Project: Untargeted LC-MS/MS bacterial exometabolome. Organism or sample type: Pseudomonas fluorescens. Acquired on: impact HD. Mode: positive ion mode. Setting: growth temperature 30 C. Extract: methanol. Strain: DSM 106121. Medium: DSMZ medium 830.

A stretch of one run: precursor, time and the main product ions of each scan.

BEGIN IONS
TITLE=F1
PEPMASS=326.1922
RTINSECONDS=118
70.0131 216
84.0319 46
98.0155 37
104.0071 20
110.0289 33
112.0389 21
120.0394 20
126.0169 24
129.0665 25
167.0848 23
175.9903 21
183.1186 50
197.1002 30
229.1310 999
230.1333 116
231.0411 20
248.0717 47
255.0469 22
257.0631 19
265.0237 23
273.0551 36
278.0645 21
283.0448 26
296.0706 49
297.0653 19
301.0549 27
314.0858 38
326.1918 115
END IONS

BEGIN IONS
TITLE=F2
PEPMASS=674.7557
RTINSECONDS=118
136.0382 98
147.0432 93
235.0577 229
244.1074 999
304.0854 467
322.1009 523
357.2000 151
389.1826 223
407.1947 499
408.1936 81
417.1793 719
418.1821 121
435.1918 997
436.1923 226
457.1076 127
580.2172 104
602.2391 136
602.7442 95
621.7202 92
622.2264 86
643.7345 213
644.2353 118
652.7401 123
653.2398 127
665.7490 219
666.2537 124
672.3004 95
674.7556 494
END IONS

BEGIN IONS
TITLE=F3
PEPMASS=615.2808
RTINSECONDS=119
70.0132 52
84.0325 20
129.0635 139
150.0232 94
181.0664 50
195.0849 33
205.0705 14
209.0661 85
222.0986 59
223.0836 15
240.1117 148
241.1140 23
247.0890 999
248.0922 131
249.0872 54
286.1216 46
323.1577 25
333.1421 21
341.1680 21
351.1533 116
352.1549 26
358.1311 36
369.1650 196
370.1683 37
376.1427 31
466.2223 45
597.2716 19
615.2811 269
END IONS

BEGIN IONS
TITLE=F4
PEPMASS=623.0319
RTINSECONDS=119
289.9257 47
331.9384 79
351.9478 48
393.9603 169
413.9670 101
415.9635 108
455.9799 159
475.9873 169
477.9828 300
478.9818 38
540.0030 878
541.0067 89
558.0146 278
623.0322 999
END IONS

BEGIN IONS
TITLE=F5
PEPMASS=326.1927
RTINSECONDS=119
70.0133 342
71.0167 36
83.9969 22
84.0324 37
98.0152 95
126.0169 32
129.0634 39
139.9664 14
157.9789 28
167.0846 20
175.9896 11
181.0679 11
183.1203 42
189.0364 12
199.0796 16
220.0352 24
229.1310 999
230.1339 107
248.0701 25
255.0430 15
269.0593 12
273.0547 32
278.0647 12
283.0416 35
296.0732 48
301.0518 17
314.0866 20
326.1910 133
END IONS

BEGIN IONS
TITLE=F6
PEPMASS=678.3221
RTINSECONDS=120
136.0377 56
147.0407 135
227.0799 46
235.0590 388
236.0612 35
244.1066 999
245.1104 106
294.1028 76
304.0868 619
305.0914 110
322.0992 961
323.1000 145
357.1992 91
389.1833 248
390.1845 33
393.1300 33
407.1940 453
408.1979 116
417.1793 719
418.1808 174
419.1837 32
435.1908 775
436.1954 193
437.1940 36
457.1031 30
558.7015 29
622.2274 39
678.3226 647
END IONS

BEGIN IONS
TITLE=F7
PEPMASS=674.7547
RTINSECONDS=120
235.0613 194
244.1063 999
245.1095 82
304.0876 390
322.0985 577
323.0995 66
357.2032 114
389.1823 235
407.1933 402
408.1967 84
417.1785 729
418.1798 117
435.1916 976
436.1946 160
457.1050 133
558.2047 82
580.2199 81
580.7180 65
602.2346 94
621.7245 76
622.2246 84
643.7377 143
644.2333 79
652.7423 144
653.2367 134
665.7488 99
666.2480 77
674.7540 283
END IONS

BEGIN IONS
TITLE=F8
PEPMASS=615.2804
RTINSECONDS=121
70.0132 44
84.0322 16
129.0632 128
150.0234 100
181.0667 50
195.0848 27
199.0792 15
209.0661 78
222.0986 57
240.1113 156
241.1143 20
247.0892 999
248.0922 128
249.0864 49
268.1090 13
286.1219 46
323.1563 26
333.1415 19
341.1680 21
351.1537 121
352.1554 23
358.1305 38
369.1653 190
370.1685 38
376.1435 31
466.2234 44
597.2688 19
615.2808 263
END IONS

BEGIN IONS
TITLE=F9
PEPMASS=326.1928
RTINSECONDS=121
70.0127 280
71.0153 14
83.9965 23
84.0327 34
98.0154 59
110.0295 18
126.0159 26
129.0644 20
132.0645 20
157.9789 11
167.0856 21
183.1191 35
195.0851 25
213.0993 10
229.1306 999
230.1344 104
231.1416 12
248.0718 22
255.0453 12
262.0682 10
273.0548 20
278.0634 17
283.0376 12
296.0735 25
301.0633 18
303.1012 11
314.0855 13
326.1933 94
END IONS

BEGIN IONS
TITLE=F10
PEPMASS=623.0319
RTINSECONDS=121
331.9377 68
351.9467 46
393.9590 142
413.9688 89
415.9633 106
455.9790 119
457.9759 46
475.9854 136
477.9828 280
478.9829 39
540.0024 797
541.0045 88
558.0132 268
623.0315 999
END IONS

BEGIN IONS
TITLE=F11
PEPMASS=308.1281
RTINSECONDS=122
70.0129 159
83.9957 204
84.0330 225
102.0112 75
104.0083 110
111.0490 75
120.0401 228
127.0467 64
129.0638 999
130.0668 135
132.9929 115
136.0245 65
139.0489 89
150.0239 93
150.0427 64
171.0624 72
181.0656 170
195.0850 213
199.0810 130
205.0691 155
209.0654 189
211.0909 64
222.0989 468
223.0838 88
227.0789 60
240.1125 445
268.1099 130
286.1220 167
END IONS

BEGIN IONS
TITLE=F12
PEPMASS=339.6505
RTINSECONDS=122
70.0126 231
83.9950 54
84.0314 39
110.0300 117
120.0374 51
130.0117 110
147.0410 161
155.0506 44
156.0425 40
161.0394 42
165.0455 47
189.0495 54
190.0372 78
193.0423 121
217.0455 70
218.0321 55
227.0781 155
235.0593 999
236.0623 107
244.1064 167
261.1042 65
287.0599 51
294.1003 112
304.0873 660
305.0905 132
322.1000 463
323.1020 75
337.0921 134
END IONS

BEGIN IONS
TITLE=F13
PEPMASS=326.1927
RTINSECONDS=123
70.0130 352
83.9969 22
84.0329 22
98.0148 79
110.0279 13
126.0149 30
129.0639 15
132.0635 13
167.0850 21
183.1183 33
195.0843 24
229.1306 999
230.1337 114
239.0636 11
255.0443 21
273.0566 12
283.0409 27
296.0746 37
301.0558 14
314.0841 28
326.1912 125
END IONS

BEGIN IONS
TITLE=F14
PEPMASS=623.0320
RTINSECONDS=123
289.9245 54
331.9373 75
351.9468 66
393.9603 169
413.9666 96
415.9638 114
455.9799 151
457.9752 54
475.9874 182
477.9843 306
540.0026 803
541.0041 79
558.0144 313
623.0328 999
END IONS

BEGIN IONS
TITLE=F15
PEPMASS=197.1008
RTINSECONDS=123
70.0123 218
70.9063 97
72.8857 200
90.9003 214
98.0155 127
98.9304 569
100.0301 82
103.0102 154
111.9414 107
116.9445 298
120.0399 337
124.0721 211
129.9568 66
130.9256 67
132.9197 746
134.9590 193
141.1007 89
142.9175 130
148.9331 74
150.9339 999
153.0314 133
154.0394 678
155.0456 65
155.9402 127
168.9479 235
169.1027 311
173.9518 89
197.1016 270
END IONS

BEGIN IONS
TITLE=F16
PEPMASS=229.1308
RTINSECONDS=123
70.0136 977
98.9289 58
109.0341 63
112.0311 61
115.0144 45
117.0258 62
118.0261 75
130.0271 196
130.9258 46
143.0372 501
144.0441 58
146.0241 100
153.1025 43
154.0332 144
155.0413 88
156.0460 184
157.0515 138
158.0626 999
167.0395 51
168.0485 353
169.0545 82
170.0345 87
171.0382 45
199.1124 45
227.1148 53
229.1293 73
END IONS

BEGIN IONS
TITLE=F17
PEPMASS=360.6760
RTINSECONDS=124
70.0135 140
83.9964 194
84.0323 263
104.9907 86
110.0285 999
116.0293 773
129.0639 841
156.0409 150
163.0426 125
166.0275 82
176.0877 233
181.0316 94
207.1234 109
209.0675 128
223.1296 115
226.0946 185
235.0982 88
244.1087 124
251.1284 104
253.1077 106
289.1419 96
312.1002 79
317.0680 105
319.1073 123
321.1087 83
335.0790 294
355.1507 155
360.6740 117
END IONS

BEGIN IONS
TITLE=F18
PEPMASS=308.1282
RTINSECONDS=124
70.0129 215
83.9955 142
84.0321 198
102.0113 68
104.0084 155
120.0404 130
129.0629 999
130.0117 89
130.0659 77
136.0248 95
139.0513 122
148.0555 52
150.0218 75
158.0614 81
171.0636 99
181.0682 221
195.0840 129
199.0815 123
205.0693 131
209.0671 131
222.0986 427
223.0979 59
229.1297 56
240.1109 545
278.1297 59
284.1292 73
286.1207 127
291.1663 66
END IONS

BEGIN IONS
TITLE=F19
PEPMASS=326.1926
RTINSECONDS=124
70.0131 329
71.0168 23
84.0323 15
86.0494 11
98.0144 60
110.0271 10
126.0160 44
129.0639 10
132.0637 11
167.0858 29
183.1197 40
195.0843 20
213.0985 12
229.1310 999
230.1341 102
296.0754 14
326.1923 114
END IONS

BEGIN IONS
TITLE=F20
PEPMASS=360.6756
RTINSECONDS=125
70.0129 224
83.9955 127
84.0332 180
86.0495 109
110.0287 999
116.0293 510
129.0631 926
156.0434 143
163.0427 119
166.0287 123
176.0874 220
178.1021 69
209.0656 78
223.1311 139
226.0932 240
234.0997 97
235.0973 162
244.1054 151
251.1278 149
253.1092 107
289.1418 153
317.0691 128
319.1115 66
335.0774 352
336.1136 77
337.1364 172
355.1472 122
360.6776 66
END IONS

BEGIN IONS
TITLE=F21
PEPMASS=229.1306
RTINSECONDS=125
70.0128 597
71.0157 48
84.0320 110
86.0121 74
86.0494 54
98.9333 50
114.0497 34
117.0183 36
125.0324 54
130.0274 85
136.0749 58
141.0343 44
143.0359 549
144.0446 168
146.0241 162
146.9814 34
154.0293 137
156.0458 202
157.0553 135
158.0626 999
159.0610 104
167.0395 85
168.0484 167
170.0376 67
172.0453 76
188.0374 47
227.1162 43
229.1305 38
END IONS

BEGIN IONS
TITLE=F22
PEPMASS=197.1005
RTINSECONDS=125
70.0119 200
70.9059 112
72.0291 91
72.8853 126
88.9211 66
90.9003 135
98.0143 156
98.9304 446
100.0313 100
103.0096 178
108.9126 73
111.9416 76
116.9449 408
120.0403 262
124.0729 332
129.9543 77
132.9203 896
134.9568 157
141.1016 122
142.9181 127
150.9333 999
153.0306 151
154.0395 639
155.9383 87
168.9483 149
169.1025 296
173.9555 99
197.1006 265
END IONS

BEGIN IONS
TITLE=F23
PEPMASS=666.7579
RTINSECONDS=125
247.0868 96
457.1070 290
549.1985 154
558.2057 215
558.7129 152
571.2130 157
580.2203 195
580.7216 169
602.2320 298
602.7336 220
603.2401 110
613.7273 201
614.2258 115
615.2762 104
622.0288 139
622.7297 189
623.2323 161
627.2318 115
635.7395 264
636.2355 321
644.7457 422
645.2449 237
645.7452 145
649.2425 94
657.7535 214
658.2601 256
658.7484 173
666.7578 999
END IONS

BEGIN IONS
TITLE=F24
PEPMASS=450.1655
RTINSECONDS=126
70.0121 78
83.9943 122
86.0122 264
102.0105 83
104.0085 100
110.0285 92
112.0344 96
113.0279 134
114.0129 460
115.0456 76
116.0294 129
130.0101 80
131.0429 999
136.0369 137
175.0769 128
185.0617 188
200.0757 202
203.0862 126
218.0865 365
247.0887 204
255.0893 84
257.1042 121
258.0620 93
261.1010 84
335.0826 76
398.1140 79
405.2188 85
429.1364 86
END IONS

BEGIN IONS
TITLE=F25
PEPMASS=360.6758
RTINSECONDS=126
70.0134 161
83.9968 92
84.0322 196
86.0487 84
110.0288 999
116.0298 658
129.0635 779
130.0669 67
156.0436 124
163.0423 81
166.0292 128
176.0880 223
181.0313 66
199.0444 79
207.1252 63
223.1304 125
226.0952 193
234.1001 60
235.0965 186
244.1049 94
251.1282 162
253.1079 101
289.1400 179
317.0654 87
335.0767 224
337.1369 103
355.1478 125
360.6763 61
END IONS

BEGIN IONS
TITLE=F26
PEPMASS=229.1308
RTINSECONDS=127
70.0134 508
84.0319 89
86.0488 94
95.0163 35
117.0151 45
118.0238 39
125.0302 77
130.0257 133
141.0366 38
143.0377 498
144.0428 118
146.0253 92
150.9331 60
154.0294 196
155.0354 63
156.0477 142
157.0541 96
158.0626 999
159.0667 111
167.0423 47
168.0488 317
169.0577 52
170.0361 122
170.0659 74
171.0388 37
181.0700 118
188.0408 40
229.1326 58
END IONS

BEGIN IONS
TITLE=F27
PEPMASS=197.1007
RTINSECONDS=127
70.0124 322
70.9050 120
72.0296 139
72.8857 156
88.9206 64
90.8999 175
98.0142 249
98.9298 488
100.0310 80
103.0089 85
111.9420 66
111.9830 60
116.9451 224
120.0407 207
124.0723 417
132.9198 861
134.9580 177
141.1007 52
142.9170 184
150.9335 986
152.9710 50
153.0312 153
154.0389 999
155.9405 94
168.9479 173
169.1016 278
173.9532 165
197.1002 301
END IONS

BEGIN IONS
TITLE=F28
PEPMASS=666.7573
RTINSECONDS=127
457.1061 234
549.2011 139
549.7048 94
558.2062 274
558.7076 174
559.2137 103
571.2117 157
571.7109 122
579.2242 107
580.2244 264
580.7236 137
602.2346 402
602.7341 215
613.7247 161
614.2203 125
615.2236 95
622.0311 105
622.7296 322
623.2322 279
635.7367 346
636.2351 183
644.7447 461
645.2440 155
645.7360 120
657.7542 263
658.2551 205
658.7573 220
666.7582 999
END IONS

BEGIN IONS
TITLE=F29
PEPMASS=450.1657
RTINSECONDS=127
83.9971 95
86.0125 126
99.0108 69
112.0326 110
113.0298 115
114.0129 462
116.0298 82
120.0400 77
129.0642 80
131.0438 999
132.0460 118
153.0321 109
155.0480 77
169.0285 92
185.0612 66
200.0737 122
203.0765 87
218.0890 344
228.0680 70
242.0591 105
257.1027 124
274.1349 88
289.1524 71
320.0893 70
335.0885 117
368.1447 83
421.1181 87
430.1294 71
END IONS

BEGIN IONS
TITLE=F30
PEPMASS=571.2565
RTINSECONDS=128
70.0134 254
110.0288 115
127.0478 971
155.0473 999
171.0436 200
187.0788 938
188.0821 118
189.0581 186
199.0796 156
227.0788 350
247.0887 601
258.0894 161
268.0727 513
268.1089 210
286.0856 250
286.1216 455
324.1412 244
325.1364 145
326.1952 212
339.1534 159
340.1731 125
367.1481 126
417.1703 295
456.2005 187
472.2369 194
514.2263 226
569.2917 779
571.2529 327
END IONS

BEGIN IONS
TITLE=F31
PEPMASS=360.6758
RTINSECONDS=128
70.0133 127
83.9960 108
84.0321 200
86.0482 61
110.0287 999
111.0316 67
116.0294 503
129.0630 710
130.0660 52
139.0127 44
156.0430 114
166.0275 103
176.0874 219
181.0290 73
199.0433 46
207.1232 56
221.1140 47
223.1305 77
226.0935 169
235.0951 111
244.1059 87
251.1277 118
253.1063 108
289.1405 152
335.0776 99
337.1369 100
355.1467 81
360.6750 82
END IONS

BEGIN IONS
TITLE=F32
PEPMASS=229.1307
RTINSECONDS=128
70.0126 999
71.0155 52
84.0315 56
117.0187 61
120.0401 41
125.0309 396
126.0315 43
130.0266 161
132.0417 43
143.0385 245
144.0450 33
146.0238 46
153.0671 151
154.0284 61
156.0470 59
157.0508 33
158.0631 667
159.0662 46
167.0423 36
168.0484 192
169.0572 40
170.0333 66
176.9516 31
181.0670 275
182.0686 38
188.0403 41
227.1123 37
229.1280 45
END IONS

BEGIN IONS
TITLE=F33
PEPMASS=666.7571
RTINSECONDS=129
113.0288 96
457.1070 155
485.6668 92
558.2070 228
558.7124 177
571.2205 164
571.7095 94
580.2228 231
593.2239 90
602.2340 202
602.7336 224
603.2413 98
613.7208 132
614.2240 125
614.7231 93
622.0255 100
622.7307 164
623.2392 160
623.7305 100
635.7440 243
636.2390 232
636.7453 89
644.7443 365
645.2459 342
645.7493 120
657.7520 264
658.2536 158
666.7565 999
END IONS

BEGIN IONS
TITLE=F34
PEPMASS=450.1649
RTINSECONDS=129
70.0139 182
83.9966 198
107.0044 116
110.0300 71
112.0330 92
113.0308 109
114.0137 407
120.0400 131
131.0432 999
132.0474 74
136.0389 154
145.0266 86
153.0323 74
155.0463 111
173.0602 73
182.0596 83
183.1214 71
218.0887 393
250.0722 87
257.1035 106
278.0705 96
335.0804 216
348.1726 84
366.1230 107
377.1157 74
422.1285 70
429.1357 69
434.1898 68
END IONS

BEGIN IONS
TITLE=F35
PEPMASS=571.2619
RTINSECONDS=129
70.0130 151
110.0288 132
127.0479 515
155.0480 555
187.0786 999
188.0833 118
189.0591 127
199.0807 156
215.1147 93
227.0819 364
240.0773 106
246.1226 111
247.0911 135
258.0881 145
268.0724 512
286.0864 254
286.1213 337
324.1424 153
325.1381 132
326.1952 120
340.1710 117
417.1699 146
437.2329 107
456.2010 158
472.2357 175
552.2656 87
569.2910 728
571.2593 181
END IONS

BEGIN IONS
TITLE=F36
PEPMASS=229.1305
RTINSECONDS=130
67.9946 18
70.0126 323
71.9915 21
83.9953 63
86.0121 53
98.9313 16
110.0309 18
114.0137 55
114.0489 39
125.0311 999
126.0352 57
130.0268 23
136.0755 55
143.0379 73
153.0329 39
153.0676 249
154.0295 25
156.0459 22
157.0531 19
157.9815 17
158.0621 127
159.0640 27
168.0469 16
170.0372 74
181.0669 515
182.0710 35
199.1137 21
227.1151 115
END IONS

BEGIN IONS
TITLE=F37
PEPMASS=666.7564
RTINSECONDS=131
457.1046 241
549.2003 122
549.6964 121
558.2041 317
558.7025 154
571.2142 314
571.7161 122
579.2202 116
580.2219 265
580.7226 192
602.2342 324
602.7364 191
613.7234 186
614.2227 174
614.7247 120
622.7324 330
623.2309 229
623.7307 136
627.2327 111
635.7357 357
636.2413 223
636.7372 122
644.7426 592
645.2467 367
645.7472 141
657.7537 245
658.2555 280
666.7590 999
END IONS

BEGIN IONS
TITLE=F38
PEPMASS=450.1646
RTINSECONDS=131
70.0135 75
83.9953 261
86.0121 184
101.0274 95
110.0297 90
113.0292 114
114.0134 557
117.0223 86
120.0409 157
129.0646 105
131.0429 999
132.0442 77
136.0415 153
141.0300 89
155.0478 193
169.0296 104
173.0571 92
175.0744 93
203.0709 76
218.0898 332
244.1098 123
257.1061 120
277.0735 74
289.1461 74
302.1332 79
304.0978 76
348.1758 102
421.1255 91
END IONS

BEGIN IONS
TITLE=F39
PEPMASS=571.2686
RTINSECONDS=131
70.0139 85
127.0470 293
129.0629 64
155.0477 241
171.0441 109
185.0251 125
187.0786 999
188.0820 128
189.0567 85
199.0818 156
227.0791 300
228.0870 68
246.1245 68
247.0906 75
258.0885 165
268.0737 424
269.0745 95
286.0843 278
286.1244 185
287.0826 70
324.1403 126
326.1896 89
339.1512 94
340.1741 94
367.1479 149
437.2281 70
472.2289 104
569.2917 458
END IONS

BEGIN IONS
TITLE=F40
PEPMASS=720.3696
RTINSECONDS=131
110.0285 139
129.0633 117
156.0438 77
166.0312 30
235.0954 160
251.1290 34
253.1077 280
254.1109 39
355.1490 75
366.2022 28
379.2336 27
408.6542 24
440.2454 29
450.2274 134
451.2301 39
468.2370 126
469.2409 33
492.2168 45
494.3079 26
511.2460 30
577.3080 349
578.3086 135
605.3041 582
606.3049 260
607.3085 28
623.3140 145
624.3199 43
720.3707 999
END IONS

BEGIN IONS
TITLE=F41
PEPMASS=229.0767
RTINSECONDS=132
67.9957 18
70.0127 167
71.0174 12
82.0158 13
83.9960 63
86.0111 79
86.0478 32
98.0142 14
114.0133 52
114.0484 28
125.0311 999
126.0334 51
130.0258 16
136.0740 47
143.0379 30
153.0317 30
153.0677 302
153.1038 17
154.0695 18
158.0630 34
168.0502 14
170.0359 58
171.0409 13
181.0671 651
182.0705 33
199.1167 30
210.0846 12
227.1149 89
END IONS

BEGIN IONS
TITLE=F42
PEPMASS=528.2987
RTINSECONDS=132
70.0135 136
86.0479 44
120.0393 49
129.0621 30
145.9928 32
155.0469 36
171.0805 114
181.0672 42
183.1194 870
184.1223 106
199.0798 167
203.0773 29
211.1176 622
212.1214 90
215.1125 102
217.0931 999
218.0962 105
251.1181 35
268.1446 99
294.1650 41
300.1357 44
312.1758 421
313.1786 87
318.1502 350
319.1523 67
379.1175 33
510.2863 39
528.2983 115
END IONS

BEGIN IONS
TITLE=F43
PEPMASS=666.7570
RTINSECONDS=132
360.6760 166
457.1087 237
485.6583 100
549.6930 121
558.2079 182
558.7092 136
571.2094 118
571.7142 194
579.2153 129
580.2186 194
580.7219 133
602.2328 203
602.7319 139
613.7236 140
614.2235 169
622.0305 245
622.7318 220
623.2338 139
635.7343 257
636.2392 177
636.7358 106
644.7454 317
645.2491 247
645.7416 135
657.7488 173
658.2557 159
658.7485 102
666.7588 999
END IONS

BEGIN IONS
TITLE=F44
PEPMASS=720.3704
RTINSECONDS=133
110.0284 140
129.0642 122
156.0428 67
223.1329 24
235.0974 164
244.1084 52
251.1280 45
253.1080 300
254.1100 42
337.1378 44
355.1521 55
440.2432 59
450.2274 182
451.2347 41
468.2370 171
469.2455 42
492.2140 43
493.2174 23
511.2468 37
577.3084 345
578.3090 92
605.3035 576
606.3084 194
607.3041 37
623.3138 130
624.3148 52
717.3428 24
720.3716 999
END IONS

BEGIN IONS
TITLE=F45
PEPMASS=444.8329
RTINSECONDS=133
70.0133 245
83.9964 141
86.0127 318
86.0484 121
110.0285 285
113.0282 138
114.0131 573
116.0282 181
129.0635 181
130.0115 183
131.0431 999
136.0388 127
139.0853 141
155.0463 185
167.0862 133
169.1010 340
183.1199 143
195.0866 400
197.1006 273
211.1176 298
218.0888 185
244.1064 192
289.1446 135
329.1664 124
330.1515 408
343.1035 231
360.6735 129
361.1160 310
END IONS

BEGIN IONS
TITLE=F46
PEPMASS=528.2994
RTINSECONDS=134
70.0129 172
86.0482 42
110.0284 31
127.0473 25
155.0489 32
171.0813 133
181.0673 36
183.1194 999
184.1227 113
199.0796 158
203.0756 44
211.1179 641
212.1208 96
215.1127 101
217.0928 928
218.0960 123
251.1208 38
257.0914 33
268.1461 86
294.1637 44
300.1396 66
312.1759 436
313.1778 100
318.1504 357
319.1538 57
413.2301 26
510.2892 37
528.2985 113
END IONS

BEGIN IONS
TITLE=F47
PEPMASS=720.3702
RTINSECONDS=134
110.0282 144
129.0627 118
156.0418 81
166.0295 28
235.0960 167
236.0964 27
244.1057 43
251.1290 63
253.1092 267
254.1098 48
337.1397 40
355.1476 64
379.2351 31
440.2427 103
450.2280 167
451.2267 33
468.2379 108
469.2505 29
492.2136 52
577.3077 306
578.3070 106
605.3035 637
606.3054 170
607.3124 33
623.3150 145
624.3181 54
717.3350 35
720.3704 999
END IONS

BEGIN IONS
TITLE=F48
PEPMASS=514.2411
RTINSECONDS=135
70.0130 113
84.0310 27
110.0276 50
112.0431 42
115.0459 59
116.0297 55
127.0473 53
129.0652 77
136.0386 58
140.0450 103
155.0473 41
156.0435 42
158.0586 110
167.0487 203
171.0435 28
175.0880 138
181.0704 35
183.1210 30
199.0764 40
209.0674 33
212.1149 64
230.1236 38
244.1060 48
255.1235 689
256.1266 103
272.1529 94
472.2098 40
514.2403 999
END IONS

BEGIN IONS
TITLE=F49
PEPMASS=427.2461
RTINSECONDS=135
70.0124 400
71.0171 68
83.9956 65
86.0487 245
98.0149 85
110.0270 117
116.0289 85
120.0400 88
126.0144 173
129.0630 152
139.0848 81
155.0497 60
167.0848 137
169.1021 63
183.1189 724
184.1247 65
195.0834 203
199.0841 71
211.1174 394
217.0927 999
218.0972 146
314.1546 928
315.1554 167
330.1874 130
343.1043 69
343.1485 86
361.1165 138
427.2483 113
END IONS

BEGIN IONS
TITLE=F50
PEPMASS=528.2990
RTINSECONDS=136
70.0129 198
86.0481 51
110.0290 110
127.0474 50
129.0632 45
155.0471 65
171.0806 125
181.0667 46
183.1194 999
184.1227 130
199.0798 153
203.0753 185
211.1177 553
212.1207 101
215.1129 106
217.0929 999
218.0952 113
223.1306 117
251.1280 64
257.0931 48
268.1451 74
300.1374 65
312.1758 427
313.1782 68
318.1509 350
319.1544 69
361.1848 60
528.2962 115
END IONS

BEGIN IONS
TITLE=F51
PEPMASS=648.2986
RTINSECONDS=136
101.0261 87
114.0138 177
131.0434 999
132.0457 70
145.0244 257
186.0587 87
189.0587 114
200.0760 81
203.0752 137
218.0886 582
219.0903 79
257.1043 323
275.1160 356
337.0899 131
385.1696 70
429.1866 107
437.7011 73
438.1949 174
438.6978 81
455.7157 100
511.2289 89
531.2366 70
539.7414 126
540.2415 96
583.2612 70
639.7961 83
646.3385 84
648.3077 186
END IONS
